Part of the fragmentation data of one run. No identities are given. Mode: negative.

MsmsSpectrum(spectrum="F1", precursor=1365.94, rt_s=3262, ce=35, ms2={1275.24: 6465, 1284.64: 10000})

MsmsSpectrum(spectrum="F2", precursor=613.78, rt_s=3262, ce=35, ms2={173.14: 3130, 300.15: 1531, 340.48: 2607, 353.14: 1844, 394.00: 1992, 395.91: 2075, 443.97: 1022, 482.25: 4370, 517.45: 7568, 523.92: 2100, 525.27: 3401, 530.06: 1372, 537.12: 1521, 567.42: 7700, 568.25: 7866, 572.81: 2617, 578.20: 1343, 590.98: 1013, 591.66: 8462, 595.14: 5845, 595.94: 2173, 597.05: 7373, 604.86: 10000})

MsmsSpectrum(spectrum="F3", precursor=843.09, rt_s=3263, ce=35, ms2={623.63: 7603, 728.47: 4561, 739.75: 2988, 770.69: 2230, 779.57: 4204, 796.21: 1387, 796.92: 923, 799.71: 656, 822.88: 10000, 823.75: 6323, 824.61: 8125, 843.28: 4412})

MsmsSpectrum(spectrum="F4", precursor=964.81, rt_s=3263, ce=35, ms2={391.05: 3457, 875.03: 4805, 919.28: 10000, 947.15: 3955})

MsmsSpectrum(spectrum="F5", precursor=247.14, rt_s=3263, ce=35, ms2={202.96: 143, 229.12: 10000, 231.22: 284})

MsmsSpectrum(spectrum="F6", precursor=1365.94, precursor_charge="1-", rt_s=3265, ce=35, ms2={1206.14: 10000})

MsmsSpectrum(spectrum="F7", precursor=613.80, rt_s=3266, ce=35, ms2={444.94: 2261, 549.64: 10000, 551.54: 1556, 567.00: 1938, 567.92: 3550, 592.31: 6973, 595.12: 3665, 599.03: 2056})

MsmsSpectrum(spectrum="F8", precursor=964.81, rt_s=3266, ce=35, ms2={384.98: 2250, 544.23: 1672, 917.83: 3123, 920.59: 1714, 926.05: 5039, 928.41: 1324, 933.27: 9150, 942.11: 2250, 946.10: 10000, 947.18: 8408})

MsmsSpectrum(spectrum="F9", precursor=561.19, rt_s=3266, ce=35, ms2={245.18: 3325, 295.09: 1022, 333.39: 4026, 378.83: 1898, 415.07: 4727, 419.25: 1802, 432.09: 3889, 455.36: 4177, 473.45: 3975, 476.11: 1635, 476.93: 1608, 484.72: 2185, 487.01: 2529, 493.01: 7339, 496.08: 1215, 503.02: 2310, 504.84: 924, 515.09: 3071, 515.70: 7485, 526.11: 1510, 534.61: 3486, 543.22: 5107, 552.07: 3469, 552.77: 10000})

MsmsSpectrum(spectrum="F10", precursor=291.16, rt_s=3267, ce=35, ms2={120.99: 130, 195.05: 264, 199.14: 118, 200.13: 123, 205.08: 116, 209.22: 121, 211.27: 214, 213.26: 1272, 229.27: 1005, 231.15: 162, 243.98: 100, 245.23: 231, 246.93: 245, 247.90: 277, 255.15: 375, 270.93: 277, 271.83: 367, 273.25: 10000, 275.26: 148})

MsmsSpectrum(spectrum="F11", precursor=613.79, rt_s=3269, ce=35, ms2={223.27: 1656, 279.99: 1355, 355.33: 1477, 414.34: 404, 469.81: 2362, 489.18: 776, 500.90: 2715, 513.15: 2717, 529.82: 1749, 553.21: 3513, 567.07: 5654, 568.41: 1560, 569.99: 3491, 571.02: 713, 575.29: 1035, 578.99: 4304, 584.73: 7051, 591.54: 2834, 594.92: 4648, 595.94: 10000, 596.84: 464, 604.51: 1708, 614.03: 589})

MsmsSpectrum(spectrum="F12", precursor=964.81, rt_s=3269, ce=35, ms2={648.21: 6367, 804.05: 1879, 853.84: 3560, 860.33: 2198, 868.26: 3000, 920.69: 1882, 927.30: 1775, 943.96: 3848, 947.14: 3857, 955.96: 1320, 964.66: 10000})

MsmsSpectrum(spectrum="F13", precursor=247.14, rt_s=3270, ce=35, ms2={202.89: 217, 211.08: 105, 229.22: 10000, 231.04: 323})

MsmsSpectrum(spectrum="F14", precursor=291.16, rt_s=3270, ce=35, ms2={167.05: 145, 195.01: 192, 213.08: 1046, 219.27: 138, 229.15: 1367, 231.32: 234, 232.89: 114, 245.16: 140, 247.08: 911, 247.73: 266, 255.21: 669, 263.29: 359, 271.34: 117, 273.22: 10000})

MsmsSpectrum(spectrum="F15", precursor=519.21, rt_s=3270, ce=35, ms2={305.12: 587, 308.85: 366, 319.12: 2078, 383.64: 3320, 412.36: 1201, 417.27: 659, 418.79: 533, 423.20: 1576, 429.04: 333, 444.95: 493, 450.14: 471, 451.29: 658, 455.07: 4978, 459.83: 1624, 473.18: 1327, 475.29: 1482, 483.19: 1104, 484.18: 1135, 489.42: 1982, 501.12: 10000, 502.05: 1138, 509.72: 524})

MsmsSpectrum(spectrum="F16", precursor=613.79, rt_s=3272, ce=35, ms2={269.09: 1255, 405.35: 1315, 480.00: 1120, 490.99: 774, 521.28: 938, 542.03: 828, 566.15: 5518, 567.33: 10000, 570.05: 3191, 571.88: 1177, 575.63: 515, 577.33: 650, 590.80: 1117, 593.39: 998, 595.37: 8936, 596.22: 5698})

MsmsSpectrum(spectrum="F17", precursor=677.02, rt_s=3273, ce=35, ms2={353.38: 1068, 398.19: 1204, 408.00: 1960, 527.07: 621, 580.53: 2534, 581.43: 2023, 585.95: 4727, 587.36: 1951, 590.96: 3835, 610.82: 1779, 614.08: 1350, 616.95: 4287, 630.62: 5366, 631.85: 621, 633.13: 2247, 634.33: 3723, 640.66: 4705, 658.81: 10000, 659.55: 3589, 667.60: 1714})

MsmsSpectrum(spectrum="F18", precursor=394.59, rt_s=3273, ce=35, ms2={262.17: 1343, 290.80: 634, 326.09: 508, 326.73: 1593, 331.02: 671, 334.37: 465, 336.98: 685, 347.91: 2732, 349.42: 2983, 350.72: 4409, 353.11: 714, 357.94: 3943, 359.43: 1174, 376.13: 10000, 377.10: 5884, 394.80: 367})

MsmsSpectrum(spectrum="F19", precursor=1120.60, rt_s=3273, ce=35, ms2={1069.28: 10000, 1102.49: 10000})

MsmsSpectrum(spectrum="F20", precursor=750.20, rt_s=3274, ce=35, ms2={267.78: 1763, 467.90: 1978, 604.46: 1486, 620.80: 1608, 629.51: 1552, 668.74: 3550, 670.27: 1550, 685.88: 8809, 687.70: 4133, 688.88: 2739, 703.85: 6372, 709.74: 2095, 730.87: 3811, 731.84: 10000, 742.68: 6768})

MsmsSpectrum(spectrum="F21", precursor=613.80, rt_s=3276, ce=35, ms2={243.17: 839, 270.78: 1295, 293.10: 1404, 306.27: 1864, 323.17: 2366, 467.34: 935, 469.28: 1682, 480.30: 478, 489.57: 1874, 518.13: 3660, 526.12: 1622, 530.74: 903, 532.00: 992, 539.76: 2003, 544.99: 1418, 553.91: 1023, 567.01: 2788, 568.00: 1653, 569.36: 2893, 578.23: 990, 594.90: 1354, 595.83: 368, 597.24: 1561, 599.82: 1233, 604.83: 10000})

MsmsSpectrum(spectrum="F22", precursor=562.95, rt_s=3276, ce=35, ms2={200.15: 2625, 401.34: 721, 415.79: 875, 416.87: 1554, 422.88: 1143, 433.21: 2401, 462.37: 991, 467.23: 1423, 487.06: 1694, 494.22: 3652, 500.09: 3560, 501.36: 1680, 509.53: 652, 511.26: 1160, 516.53: 10000, 518.74: 3645, 520.98: 1261, 530.55: 5557, 544.49: 6938, 545.25: 1096, 547.85: 1509, 562.66: 1024})

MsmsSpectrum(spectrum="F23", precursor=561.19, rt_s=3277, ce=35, ms2={161.95: 975, 295.28: 463, 302.37: 914, 311.06: 297, 337.04: 1008, 377.04: 291, 425.48: 769, 472.68: 292, 492.43: 737, 496.83: 715, 506.01: 463, 514.72: 2766, 515.90: 428, 517.02: 1174, 518.21: 708, 526.24: 671, 534.68: 1272, 543.21: 10000, 543.84: 607, 558.95: 2588})

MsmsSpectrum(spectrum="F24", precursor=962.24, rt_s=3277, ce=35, ms2={546.94: 4297, 618.48: 1802, 739.64: 2100, 864.36: 3474, 864.99: 566, 883.52: 2267, 916.81: 737, 918.74: 10000, 962.06: 775})

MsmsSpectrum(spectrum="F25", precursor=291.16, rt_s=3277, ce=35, ms2={109.04: 118, 148.76: 113, 151.01: 112, 179.39: 131, 194.91: 186, 210.99: 118, 213.00: 1611, 229.18: 957, 231.39: 105, 245.07: 341, 247.04: 295, 247.96: 222, 255.08: 858, 257.19: 635, 273.23: 10000})

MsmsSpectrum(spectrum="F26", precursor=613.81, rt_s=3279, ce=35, ms2={340.37: 1283, 358.81: 1077, 370.09: 2288, 479.11: 2279, 493.39: 5796, 497.38: 1281, 541.23: 8022, 543.45: 1422, 545.93: 1938, 549.65: 2603, 558.95: 2688, 566.67: 1963, 567.29: 1697, 568.05: 4729, 570.16: 10000, 577.72: 3643, 582.27: 4138, 584.98: 2396, 592.20: 2062, 595.37: 6377, 596.01: 3003, 597.28: 939, 604.29: 3296, 614.00: 939})

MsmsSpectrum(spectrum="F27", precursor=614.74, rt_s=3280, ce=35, ms2={259.89: 1465, 311.16: 1530, 399.17: 778, 425.00: 1170, 492.26: 1142, 504.77: 1749, 510.78: 1288, 519.33: 946, 538.12: 3176, 540.26: 3757, 546.04: 1918, 551.04: 557, 556.02: 2198, 567.99: 4373, 569.02: 2522, 570.22: 5684, 572.24: 1177, 572.98: 5938, 574.88: 1011, 581.15: 2317, 586.48: 1111, 591.31: 4363, 591.96: 1342, 596.54: 10000, 598.98: 2290})

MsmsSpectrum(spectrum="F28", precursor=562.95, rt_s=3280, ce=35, ms2={321.18: 1035, 335.56: 2379, 339.18: 1034, 361.83: 1569, 372.80: 4951, 427.43: 766, 438.76: 944, 465.15: 4397, 471.54: 1360, 485.70: 4038, 501.22: 3884, 515.75: 1033, 516.91: 5166, 519.16: 3308, 524.09: 7300, 526.52: 6729, 531.32: 1070, 535.77: 1924, 543.08: 766, 545.02: 10000, 548.17: 6860, 553.96: 6582, 555.40: 2727})

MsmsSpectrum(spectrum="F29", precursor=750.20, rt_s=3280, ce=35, ms2={488.26: 804, 557.74: 2759, 559.31: 3154, 574.90: 3594, 587.31: 1841, 634.44: 885, 659.57: 3577, 661.15: 1177, 680.79: 967, 682.12: 3745, 703.11: 5005, 704.05: 5029, 706.14: 10000, 713.77: 2153, 719.18: 8892, 731.93: 5278, 732.73: 6914, 734.29: 3577, 750.28: 3074})

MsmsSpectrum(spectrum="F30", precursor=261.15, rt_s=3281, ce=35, ms2={181.38: 105, 214.98: 854, 217.14: 445, 225.26: 137, 243.17: 10000, 244.92: 219})

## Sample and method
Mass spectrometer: LTQ-FT (Thermo Fisher Scientific)
This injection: blank or medium control
Study: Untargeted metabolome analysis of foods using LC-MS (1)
